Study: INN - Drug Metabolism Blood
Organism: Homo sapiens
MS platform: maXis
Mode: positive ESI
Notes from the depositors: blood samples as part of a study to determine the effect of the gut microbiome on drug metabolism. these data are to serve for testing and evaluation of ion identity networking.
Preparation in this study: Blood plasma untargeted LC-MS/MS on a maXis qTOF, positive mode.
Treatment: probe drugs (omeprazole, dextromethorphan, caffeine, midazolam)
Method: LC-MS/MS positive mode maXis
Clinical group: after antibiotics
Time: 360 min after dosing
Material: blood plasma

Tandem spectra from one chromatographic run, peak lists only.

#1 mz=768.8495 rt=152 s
OTHER PEAKS, below 15% at m/z 268.091,320.117,447.240,574.300,596.297,758.381,759.456,762.543.
MAIN PEAKS, above 15% of base peak at m/z 645.336,768.845.

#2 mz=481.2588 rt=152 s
OTHER PEAKS, below 15% at m/z 245.180,289.203,300.912,347.905,357.143,360.096,405.430,433.928,479.197.
MAIN PEAKS, above 15% of base peak at m/z 481.265.

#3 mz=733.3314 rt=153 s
OTHER PEAKS, below 15% at m/z 182.080,272.087,389.133,548.200.
MAIN PEAKS, above 15% of base peak at m/z 260.083,445.249,561.162,574.298,645.330,733.332.

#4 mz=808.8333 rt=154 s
OTHER PEAKS, below 15% at m/z 256.090,585.198,644.016,758.405,760.348.
MAIN PEAKS, above 15% of base peak at m/z 445.247,645.334,667.318,759.845,808.835.

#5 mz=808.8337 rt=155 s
OTHER PEAKS, below 15% at m/z 285.127,354.067,445.241,485.239,645.318,667.308,758.417,759.860,760.338.
MAIN PEAKS, above 15% of base peak at m/z 808.832.

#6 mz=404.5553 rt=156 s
MAIN PEAKS, above 15% of base peak at m/z 86.097,173.126,175.116,251.150,288.202,339.676,348.677,360.854,398.882,401.285.

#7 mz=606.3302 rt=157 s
OTHER PEAKS, below 15% at m/z 175.038,175.121,468.874,550.785.
MAIN PEAKS, above 15% of base peak at m/z 166.057,251.142,471.319,549.781,550.274,606.330.

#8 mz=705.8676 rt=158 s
OTHER PEAKS, below 15% at m/z 292.952,345.208,355.707,432.973,455.749,563.530,594.984,643.944.
MAIN PEAKS, above 15% of base peak at m/z 644.012,645.004.

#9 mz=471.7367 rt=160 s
MAIN PEAKS, above 15% of base peak at m/z 86.097,110.074,132.101,245.183,296.148,318.136,324.147,397.182,398.189,435.184.

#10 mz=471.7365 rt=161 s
OTHER PEAKS, below 15% at m/z 87.100,170.058,173.128,392.189,462.741.
MAIN PEAKS, above 15% of base peak at m/z 86.096,132.101,245.183,296.149,324.141.

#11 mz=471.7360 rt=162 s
OTHER PEAKS, below 15% at m/z 365.156.
MAIN PEAKS, above 15% of base peak at m/z 86.094,87.096,110.069,132.099,201.119,245.180,296.147,325.153,435.008.

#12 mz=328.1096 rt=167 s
OTHER PEAKS, below 15% at m/z 83.085,212.869,226.113,255.114,271.054,295.093,306.952.
MAIN PEAKS, above 15% of base peak at m/z 269.127,294.132,328.108.

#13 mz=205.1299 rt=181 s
OTHER PEAKS, below 15% at m/z 149.122,163.003,163.996,177.023,179.119,181.013.
MAIN PEAKS, above 15% of base peak at m/z 178.119,205.128.

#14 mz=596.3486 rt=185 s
OTHER PEAKS, below 15% at m/z 468.197,468.258,469.201.
MAIN PEAKS, above 15% of base peak at m/z 343.161,344.172,345.170,469.255,470.271,593.336,594.335.

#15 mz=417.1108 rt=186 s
OTHER PEAKS, below 15% at m/z 186.991,247.044,250.034,292.013,309.114,368.395.
MAIN PEAKS, above 15% of base peak at m/z 228.031,246.041,264.053,417.113.

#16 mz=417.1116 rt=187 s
OTHER PEAKS, below 15% at m/z 155.103,174.117,247.046,265.060,299.135.
MAIN PEAKS, above 15% of base peak at m/z 228.035,229.038,246.042,264.052,417.113.

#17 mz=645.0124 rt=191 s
MAIN PEAKS, above 15% of base peak at m/z 300.836,338.814,386.093,413.289,448.263,448.308,468.270,469.116,522.281,573.133.

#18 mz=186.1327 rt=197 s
OTHER PEAKS, below 15% at m/z 99.061,144.991,164.052,164.124,186.130.
MAIN PEAKS, above 15% of base peak at m/z 127.094,145.104,163.004,163.114,181.127.

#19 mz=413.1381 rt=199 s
OTHER PEAKS, below 15% at m/z 144.932,158.101,188.921,217.050,266.082,272.212,345.942,377.233.
MAIN PEAKS, above 15% of base peak at m/z 142.937,160.945.

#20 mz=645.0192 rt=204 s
MAIN PEAKS, above 15% of base peak at m/z 336.851,414.283,415.307,448.863,455.320,471.064,472.332,474.305,483.036,623.911.

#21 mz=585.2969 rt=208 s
MAIN PEAKS, above 15% of base peak at m/z 284.107,285.124,286.126,287.140,299.137,301.147,302.147,456.493,568.242,569.249.

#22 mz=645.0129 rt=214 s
MAIN PEAKS, above 15% of base peak at m/z 283.255,318.840,380.991,393.201,470.380,482.782,497.042,504.816,591.029,627.197.

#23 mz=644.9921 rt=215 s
MAIN PEAKS, above 15% of base peak at m/z 196.971,257.088,273.046,304.145,406.870,464.705,468.224,482.737,596.883,604.949.

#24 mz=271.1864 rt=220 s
OTHER PEAKS, below 15% at m/z 83.082,137.153,152.946,159.115,195.133,206.121,221.988,255.162.
MAIN PEAKS, above 15% of base peak at m/z 271.188.

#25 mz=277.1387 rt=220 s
OTHER PEAKS, below 15% at m/z 211.178,212.861,215.139,243.213,257.267,258.114,259.145.
MAIN PEAKS, above 15% of base peak at m/z 275.272,277.141.

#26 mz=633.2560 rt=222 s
OTHER PEAKS, below 15% at m/z 211.948,225.102,300.129,327.130,427.147,523.906,568.033,601.252.
MAIN PEAKS, above 15% of base peak at m/z 299.134,633.259.

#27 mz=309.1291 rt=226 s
OTHER PEAKS, below 15% at m/z 184.117,226.003,284.749,293.225,305.031,307.186.
MAIN PEAKS, above 15% of base peak at m/z 309.131.

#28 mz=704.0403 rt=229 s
OTHER PEAKS, below 15% at m/z 80.943,142.937,175.032,284.990,338.903,375.842,544.850,643.107.
MAIN PEAKS, above 15% of base peak at m/z 644.011,645.005.

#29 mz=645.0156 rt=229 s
MAIN PEAKS, above 15% of base peak at m/z 90.981,229.102,327.150,337.857,380.939,430.839,480.807,502.768,506.983,588.217.

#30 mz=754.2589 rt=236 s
OTHER PEAKS, below 15% at m/z 469.132,736.231,737.246.
MAIN PEAKS, above 15% of base peak at m/z 299.138,300.137,450.111,468.132,584.261,585.289,586.276.

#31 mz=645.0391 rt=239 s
MAIN PEAKS, above 15% of base peak at m/z 80.945,165.061,253.113,465.210,492.849,522.236,524.107,534.987,538.934,588.937.

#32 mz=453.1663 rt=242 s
OTHER PEAKS, below 15% at m/z 109.104,221.140,339.097,371.094,389.128,391.794,392.029,395.136,406.871.
MAIN PEAKS, above 15% of base peak at m/z 453.170.

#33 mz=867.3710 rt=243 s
OTHER PEAKS, below 15% at m/z 438.195,513.025,629.639,748.987,825.019,848.987.
MAIN PEAKS, above 15% of base peak at m/z 437.196,453.168,454.161,455.182.

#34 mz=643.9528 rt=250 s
MAIN PEAKS, above 15% of base peak at m/z 214.093,283.010,360.995,422.816,474.842,510.376,541.950,604.979,609.301,641.337.

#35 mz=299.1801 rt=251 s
OTHER PEAKS, below 15% at m/z 81.070,134.960,135.179,163.132,224.093,253.179,254.182,272.146.
MAIN PEAKS, above 15% of base peak at m/z 299.182.

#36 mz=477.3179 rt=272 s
OTHER PEAKS, below 15% at m/z 179.015,288.191,307.223,346.874,358.808,444.325,456.301,458.278,475.319.
MAIN PEAKS, above 15% of base peak at m/z 477.320.

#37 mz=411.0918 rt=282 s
OTHER PEAKS, below 15% at m/z 179.106,180.176,205.167,217.057,217.154,262.221,276.097,357.276,364.177.
MAIN PEAKS, above 15% of base peak at m/z 411.092.

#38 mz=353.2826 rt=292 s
OTHER PEAKS, below 15% at m/z 95.017,192.025,219.209,268.258,293.153,294.773.
MAIN PEAKS, above 15% of base peak at m/z 77.006,131.085,313.295,331.304.

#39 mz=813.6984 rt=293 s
OTHER PEAKS, below 15% at m/z 87.100,134.949,185.075,391.190,445.247,480.103,511.326,563.854,811.626.
MAIN PEAKS, above 15% of base peak at m/z 184.071.

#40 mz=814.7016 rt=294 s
OTHER PEAKS, below 15% at m/z 123.057,157.085,185.073,319.261,416.957,451.222,471.265,776.156.
MAIN PEAKS, above 15% of base peak at m/z 184.072,814.691.

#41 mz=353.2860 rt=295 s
OTHER PEAKS, below 15% at m/z 75.024,113.081,127.094,145.104,185.207,332.298,349.316.
MAIN PEAKS, above 15% of base peak at m/z 131.092,313.291,331.303.

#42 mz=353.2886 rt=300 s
OTHER PEAKS, below 15% at m/z 85.052,129.073,167.039,303.282,353.289.
MAIN PEAKS, above 15% of base peak at m/z 95.017,117.070,131.088,331.303,332.307.

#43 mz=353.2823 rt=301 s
OTHER PEAKS, below 15% at m/z 83.089,90.975,131.086,237.163,295.272.
MAIN PEAKS, above 15% of base peak at m/z 111.115,313.286,331.304,349.317,351.244.

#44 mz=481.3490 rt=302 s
OTHER PEAKS, below 15% at m/z 109.097,123.113,261.135,340.259,431.339,479.377.
MAIN PEAKS, above 15% of base peak at m/z 339.253,423.338,479.331,481.350.

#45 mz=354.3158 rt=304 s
OTHER PEAKS, below 15% at m/z 77.004,99.063,117.072,195.214.
MAIN PEAKS, above 15% of base peak at m/z 131.090,313.291,331.304,332.307,335.294,354.320.

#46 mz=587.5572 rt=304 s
OTHER PEAKS, below 15% at m/z 177.038,233.115,289.999,311.263,318.215,481.082,549.268,554.993,586.005.
MAIN PEAKS, above 15% of base peak at m/z 587.549.

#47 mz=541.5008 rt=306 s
OTHER PEAKS, below 15% at m/z 128.949,187.025,291.864,311.294,399.176,426.327,426.517,445.009,509.314.
MAIN PEAKS, above 15% of base peak at m/z 541.501.

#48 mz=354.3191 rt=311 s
MAIN PEAKS, above 15% of base peak at m/z 77.005,113.076,117.070,313.290,314.298,331.303,332.299,338.353,349.311,354.317.

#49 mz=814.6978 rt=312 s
OTHER PEAKS, below 15% at m/z 795.670.
MAIN PEAKS, above 15% of base peak at m/z 184.072.

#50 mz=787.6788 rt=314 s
OTHER PEAKS, below 15% at m/z 185.073,208.886,269.027,473.353,483.812,487.341,750.936,756.333.
MAIN PEAKS, above 15% of base peak at m/z 184.072,787.671.

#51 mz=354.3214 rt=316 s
OTHER PEAKS, below 15% at m/z 99.062.
MAIN PEAKS, above 15% of base peak at m/z 75.026,77.004,113.075,117.072,127.093,151.104,313.290,331.302,332.305.

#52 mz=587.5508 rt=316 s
OTHER PEAKS, below 15% at m/z 107.966,142.937,184.073,264.974,303.877,337.242,428.292,494.275,529.267.
MAIN PEAKS, above 15% of base peak at m/z 587.551.

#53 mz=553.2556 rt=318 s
OTHER PEAKS, below 15% at m/z 115.125,184.890,215.226,453.248,522.008,551.329,551.420.
MAIN PEAKS, above 15% of base peak at m/z 550.624,551.630,553.259.

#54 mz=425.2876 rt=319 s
OTHER PEAKS, below 15% at m/z 193.081,239.114,281.296,301.146,339.162,365.260,388.196,408.116,423.193.
MAIN PEAKS, above 15% of base peak at m/z 425.288.

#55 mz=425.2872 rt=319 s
OTHER PEAKS, below 15% at m/z 81.069,168.045,173.114,185.895,227.025,254.023,277.175,423.244,423.340.
MAIN PEAKS, above 15% of base peak at m/z 425.283.

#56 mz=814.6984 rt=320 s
OTHER PEAKS, below 15% at m/z 185.073.
MAIN PEAKS, above 15% of base peak at m/z 184.072,814.692.

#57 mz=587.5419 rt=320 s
OTHER PEAKS, below 15% at m/z 172.906,187.007,268.963,285.154,299.145,311.080,383.323,499.253,538.737.
MAIN PEAKS, above 15% of base peak at m/z 587.548.

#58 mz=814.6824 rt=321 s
OTHER PEAKS, below 15% at m/z 185.072.
MAIN PEAKS, above 15% of base peak at m/z 184.072,814.692.

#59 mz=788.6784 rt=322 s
OTHER PEAKS, below 15% at m/z 86.096,145.048,185.076,309.150,345.234,455.328,628.822,675.180.
MAIN PEAKS, above 15% of base peak at m/z 184.072,788.676.

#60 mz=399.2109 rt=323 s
OTHER PEAKS, below 15% at m/z 177.168,197.077,309.170,338.862,344.134,379.315,397.138,397.294.
MAIN PEAKS, above 15% of base peak at m/z 329.974,399.207.

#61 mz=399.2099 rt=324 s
OTHER PEAKS, below 15% at m/z 137.064,171.026,217.056,227.105,244.841,361.350,378.003,397.057.
MAIN PEAKS, above 15% of base peak at m/z 397.329,399.207.

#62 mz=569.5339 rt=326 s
OTHER PEAKS, below 15% at m/z 282.274,296.286,300.304,313.295,317.246,551.528,552.519,566.578,567.392.
MAIN PEAKS, above 15% of base peak at m/z 569.530.

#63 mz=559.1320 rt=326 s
OTHER PEAKS, below 15% at m/z 295.167,303.215,337.230,373.086,519.294,542.530,557.375.
MAIN PEAKS, above 15% of base peak at m/z 301.209,302.215,559.130.

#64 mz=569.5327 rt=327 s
OTHER PEAKS, below 15% at m/z 283.282,300.309,311.306,313.291,317.261,327.336,551.516,552.519,566.567.
MAIN PEAKS, above 15% of base peak at m/z 569.533.

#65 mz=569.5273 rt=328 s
OTHER PEAKS, below 15% at m/z 117.072,141.089,282.990,283.277,313.297,342.775,369.189,567.580.
MAIN PEAKS, above 15% of base peak at m/z 566.571,569.532.

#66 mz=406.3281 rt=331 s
OTHER PEAKS, below 15% at m/z 121.102,207.168,262.242,291.123,296.290,360.318,361.324,404.251.
MAIN PEAKS, above 15% of base peak at m/z 406.326.

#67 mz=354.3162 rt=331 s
OTHER PEAKS, below 15% at m/z 75.026,95.015,314.291,332.304,332.323,349.310.
MAIN PEAKS, above 15% of base peak at m/z 93.035,147.084,313.292,331.303.

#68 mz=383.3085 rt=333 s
OTHER PEAKS, below 15% at m/z 186.900,253.215,307.193,316.842,325.324,352.283,381.192.
MAIN PEAKS, above 15% of base peak at m/z 338.336,381.295,383.309.

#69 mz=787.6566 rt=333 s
OTHER PEAKS, below 15% at m/z 124.998,391.957,421.322,430.962,447.068,523.496,675.454,676.929,695.898.
MAIN PEAKS, above 15% of base peak at m/z 184.071.

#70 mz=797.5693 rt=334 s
OTHER PEAKS, below 15% at m/z 184.068,439.187,718.420.
MAIN PEAKS, above 15% of base peak at m/z 80.947,381.296,437.191,438.194,439.256,440.263,441.248.

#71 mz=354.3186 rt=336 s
OTHER PEAKS, below 15% at m/z 77.004,131.087,147.084,295.319,314.296,332.306.
MAIN PEAKS, above 15% of base peak at m/z 117.073,313.290,331.299,354.321.

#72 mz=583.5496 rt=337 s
OTHER PEAKS, below 15% at m/z 125.059,162.907,311.141,312.763,402.736,421.294.
MAIN PEAKS, above 15% of base peak at m/z 95.046,299.142,331.265,583.543.

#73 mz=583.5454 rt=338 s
MAIN PEAKS, above 15% of base peak at m/z 244.046,315.249,366.196,381.301,389.336,424.796,523.393,541.277,580.770,583.548.

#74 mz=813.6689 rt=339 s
OTHER PEAKS, below 15% at m/z 185.074,810.657.
MAIN PEAKS, above 15% of base peak at m/z 184.071.

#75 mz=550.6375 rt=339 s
MAIN PEAKS, above 15% of base peak at m/z 157.058,256.817,293.132,303.018,307.120,314.852,381.283,490.532,532.395,533.403.

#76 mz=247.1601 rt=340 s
OTHER PEAKS, below 15% at m/z 125.089,148.086,149.091,165.116,180.981,187.979,207.142,221.149,232.120.
MAIN PEAKS, above 15% of base peak at m/z 124.085.

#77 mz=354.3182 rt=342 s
OTHER PEAKS, below 15% at m/z 77.006,131.090,147.085,349.308.
MAIN PEAKS, above 15% of base peak at m/z 95.015,149.100,313.289,331.303,332.308,354.317.

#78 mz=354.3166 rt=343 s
OTHER PEAKS, below 15% at m/z 103.056,107.050,193.173,347.982.
MAIN PEAKS, above 15% of base peak at m/z 117.074,131.087,295.282,313.293,331.300,332.301.

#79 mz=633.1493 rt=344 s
OTHER PEAKS, below 15% at m/z 151.153,179.179,224.065,226.063,311.149,341.333,355.068,356.090,371.107.
MAIN PEAKS, above 15% of base peak at m/z 633.152.

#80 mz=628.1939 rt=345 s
MAIN PEAKS, above 15% of base peak at m/z 223.065,224.059,266.997,285.009,297.082,299.062,355.067,371.098,372.106,445.118.

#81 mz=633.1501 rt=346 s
OTHER PEAKS, below 15% at m/z 167.056,225.063,355.070,356.064,357.071,372.098,373.102,630.253,631.236.
MAIN PEAKS, above 15% of base peak at m/z 633.151.

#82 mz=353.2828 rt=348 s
OTHER PEAKS, below 15% at m/z 172.087,198.243,245.232,251.232,253.298,313.297,331.306,351.178,351.211.
MAIN PEAKS, above 15% of base peak at m/z 353.279.

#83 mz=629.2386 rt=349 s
OTHER PEAKS, below 15% at m/z 286.008,355.072,355.969.
MAIN PEAKS, above 15% of base peak at m/z 223.065,331.104,332.104,343.010,343.103,371.105,629.241.

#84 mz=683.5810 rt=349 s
OTHER PEAKS, below 15% at m/z 139.003,353.214,355.275,643.176,649.177,651.208,681.276.
MAIN PEAKS, above 15% of base peak at m/z 353.284,354.284,641.193.

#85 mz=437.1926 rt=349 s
OTHER PEAKS, below 15% at m/z 191.071,273.980,317.215,377.260,389.183,403.209,407.745,435.170,435.318.
MAIN PEAKS, above 15% of base peak at m/z 437.192.

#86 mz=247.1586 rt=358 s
OTHER PEAKS, below 15% at m/z 125.088,127.967,131.952,148.085,165.108,204.873,206.136,236.893.
MAIN PEAKS, above 15% of base peak at m/z 124.085,189.113.

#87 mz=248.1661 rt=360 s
OTHER PEAKS, below 15% at m/z 80.947,92.900,117.072,118.864,189.113,205.117,206.139,221.848,230.140.
MAIN PEAKS, above 15% of base peak at m/z 124.086.

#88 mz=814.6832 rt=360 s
OTHER PEAKS, below 15% at m/z 814.684.
MAIN PEAKS, above 15% of base peak at m/z 184.072.

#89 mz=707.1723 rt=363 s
OTHER PEAKS, below 15% at m/z 80.939,226.043,359.743,369.289,372.822,373.068,445.736,517.048,704.729.
MAIN PEAKS, above 15% of base peak at m/z 707.171.

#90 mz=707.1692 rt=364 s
OTHER PEAKS, below 15% at m/z 299.069,355.064,356.061,357.066,371.098,373.098,431.083,432.087,644.023.
MAIN PEAKS, above 15% of base peak at m/z 707.169.

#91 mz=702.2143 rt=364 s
MAIN PEAKS, above 15% of base peak at m/z 223.062,297.081,355.069,356.075,371.100,372.099,373.096,430.087,445.119,446.128.

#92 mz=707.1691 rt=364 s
OTHER PEAKS, below 15% at m/z 223.061,298.079,300.060,355.071,357.062,371.097,373.097,446.124,447.118.
MAIN PEAKS, above 15% of base peak at m/z 707.170.

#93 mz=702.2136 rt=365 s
MAIN PEAKS, above 15% of base peak at m/z 223.064,224.066,299.059,355.067,356.061,357.067,371.099,372.093,429.084,445.122.

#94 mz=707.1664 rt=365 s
OTHER PEAKS, below 15% at m/z 167.054,223.061,299.064,355.068,358.062,372.104,374.943,445.114,447.125.
MAIN PEAKS, above 15% of base peak at m/z 707.166.

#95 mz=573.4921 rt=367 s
OTHER PEAKS, below 15% at m/z 198.864,245.046,351.130,352.817,397.788,425.339,494.371,511.308,553.962.
MAIN PEAKS, above 15% of base peak at m/z 573.495.

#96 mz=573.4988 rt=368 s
OTHER PEAKS, below 15% at m/z 118.086,163.910,220.937,286.834,313.269,433.365,433.954,488.102,515.394.
MAIN PEAKS, above 15% of base peak at m/z 573.499.

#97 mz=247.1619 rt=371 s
OTHER PEAKS, below 15% at m/z 80.948,125.089,148.083,162.125,163.964,165.110,206.141,207.137.
MAIN PEAKS, above 15% of base peak at m/z 124.085.

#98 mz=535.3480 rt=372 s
OTHER PEAKS, below 15% at m/z 283.283,299.189,300.306,533.349.
MAIN PEAKS, above 15% of base peak at m/z 281.296,282.278,299.302.

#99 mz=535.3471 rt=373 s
OTHER PEAKS, below 15% at m/z 189.893,196.867,300.310,389.973,487.819,499.378.
MAIN PEAKS, above 15% of base peak at m/z 281.295,282.278,283.282,299.304.

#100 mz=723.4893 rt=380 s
OTHER PEAKS, below 15% at m/z 495.262,496.269,551.329,552.339,607.393,687.440.
MAIN PEAKS, above 15% of base peak at m/z 663.456,664.459,685.438,686.438.

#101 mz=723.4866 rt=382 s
OTHER PEAKS, below 15% at m/z 439.201,495.269,551.326,607.387,664.455,665.457,687.445.
MAIN PEAKS, above 15% of base peak at m/z 663.458,685.437,686.436.

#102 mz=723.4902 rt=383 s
OTHER PEAKS, below 15% at m/z 551.331,552.327,608.401,664.452,685.368,687.441.
MAIN PEAKS, above 15% of base peak at m/z 607.387,663.454,685.435,686.442.

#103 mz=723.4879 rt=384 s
OTHER PEAKS, below 15% at m/z 495.271,496.273,551.327,607.394,608.394,664.449,687.441.
MAIN PEAKS, above 15% of base peak at m/z 663.455,685.435,686.441.

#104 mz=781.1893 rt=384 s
OTHER PEAKS, below 15% at m/z 355.071,356.070,357.069,371.101,372.102,429.096,431.094,446.121,610.979.
MAIN PEAKS, above 15% of base peak at m/z 781.189.

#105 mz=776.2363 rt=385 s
MAIN PEAKS, above 15% of base peak at m/z 223.063,281.054,297.082,299.052,355.068,357.068,359.023,371.099,373.096,445.116.

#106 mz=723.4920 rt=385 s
OTHER PEAKS, below 15% at m/z 439.196,495.275,551.328,608.388,664.458,665.474.
MAIN PEAKS, above 15% of base peak at m/z 607.390,663.453,685.434,686.442.

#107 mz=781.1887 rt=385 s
OTHER PEAKS, below 15% at m/z 223.060,355.072,356.069,357.069,371.100,372.099,373.106,445.128,446.113.
MAIN PEAKS, above 15% of base peak at m/z 781.190.

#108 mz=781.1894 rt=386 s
OTHER PEAKS, below 15% at m/z 223.064,281.050,285.006,355.063,371.102,372.100,373.097,445.122,446.117.
MAIN PEAKS, above 15% of base peak at m/z 781.187.

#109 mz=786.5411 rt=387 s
OTHER PEAKS, below 15% at m/z 80.948,190.899,417.908,622.455,782.198,784.737.
MAIN PEAKS, above 15% of base peak at m/z 124.085,184.072,783.185,784.188.

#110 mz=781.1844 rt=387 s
OTHER PEAKS, below 15% at m/z 124.086,355.071,371.100,373.112,374.094,391.106,430.094,663.449,777.560.
MAIN PEAKS, above 15% of base peak at m/z 781.189.

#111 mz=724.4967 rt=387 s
OTHER PEAKS, below 15% at m/z 383.138,551.328,552.325,607.397,608.404,687.442.
MAIN PEAKS, above 15% of base peak at m/z 663.452,664.468,685.437,686.442.

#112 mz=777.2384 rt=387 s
MAIN PEAKS, above 15% of base peak at m/z 149.029,200.860,223.067,281.049,355.066,356.070,371.100,445.125,447.126,760.862.

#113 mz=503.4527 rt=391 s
OTHER PEAKS, below 15% at m/z 169.039,190.899,191.024,236.985,300.125,302.794,412.095,500.370,501.412.
MAIN PEAKS, above 15% of base peak at m/z 503.450.

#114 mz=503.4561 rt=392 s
OTHER PEAKS, below 15% at m/z 143.997,172.012,260.861,306.955,346.965,499.786,501.358.
MAIN PEAKS, above 15% of base peak at m/z 80.948,184.885,503.452.

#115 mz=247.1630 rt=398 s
OTHER PEAKS, below 15% at m/z 124.034,125.090,148.086,163.985,189.110,190.114,208.141,247.166.
MAIN PEAKS, above 15% of base peak at m/z 124.085.

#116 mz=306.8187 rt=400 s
OTHER PEAKS, below 15% at m/z 90.974,243.033,249.069,264.965,279.009,284.782,296.176,304.979.
MAIN PEAKS, above 15% of base peak at m/z 80.948,305.157.

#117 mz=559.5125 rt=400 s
OTHER PEAKS, below 15% at m/z 80.948,172.983,215.044,296.860,314.780,316.780,347.923,497.393.
MAIN PEAKS, above 15% of base peak at m/z 158.963,559.518.

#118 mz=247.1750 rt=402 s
OTHER PEAKS, below 15% at m/z 125.091,148.086,165.111,230.136,240.883.
MAIN PEAKS, above 15% of base peak at m/z 124.087,206.140.
